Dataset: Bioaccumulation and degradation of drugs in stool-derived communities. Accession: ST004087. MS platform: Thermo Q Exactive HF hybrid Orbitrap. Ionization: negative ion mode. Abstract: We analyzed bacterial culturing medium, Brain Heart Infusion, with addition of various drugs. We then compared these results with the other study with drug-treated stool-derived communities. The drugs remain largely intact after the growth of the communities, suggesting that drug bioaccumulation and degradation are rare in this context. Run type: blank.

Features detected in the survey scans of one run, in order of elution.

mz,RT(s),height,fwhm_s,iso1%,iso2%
205.0088,48,1.3e5,7,-,-
387.0266,48,1.2e5,4,-,-
299.0159,48,1.2e5,8,-,-
474.9431,48,1.1e5,8,-,-
175.0017,48,1.1e5,8,-,-
91.7943,48,1.1e5,4,-,-
138.0855,48,1.1e5,3,-,-
261.0981,48,9.3e4,5,-,-
319.0021,48,9.3e4,10,-,-
320.9810,48,9.0e4,8,-,-
317.0430,48,8.7e4,7,-,-
450.0944,48,8.5e4,4,-,-
308.9987,48,8.3e4,9,-,-
415.0214,48,8.2e4,5,-,-
187.0180,48,8.0e4,8,-,-
253.0307,48,7.9e4,7,-,-
249.0193,48,7.8e4,7,-,-
673.1687,48,7.6e4,5,-,-
146.9868,48,7.6e4,21,-,-
279.0089,48,7.4e4,8,-,-
487.9511,48,7.3e4,4,-,-
222.9997,48,7.2e4,10,-,-
104.0246,48,7.2e4,11,-,-
379.0400,48,7.1e4,8,-,-
274.9961,48,6.8e4,8,-,-
173.0224,48,6.7e4,9,-,-
165.0710,48,6.4e4,5,-,-
417.0372,48,5.4e4,6,-,-
136.0396,48,5.2e4,9,-,-
268.0601,48,2.3e5,8,-,-
183.7799,48,2.3e5,4,-,-
182.3877,48,2.1e5,4,-,-
174.0484,48,1.9e5,8,-,-
92.9949,48,1.7e5,21,-,-
91.7926,48,1.5e5,3,-,-
405.1279,48,1.4e5,5,-,-
421.0913,48,1.4e5,6,-,-
419.0344,48,1.2e5,2,-,-
137.0349,48,1.2e5,4,-,-
312.0106,48,1.2e5,3,-,-
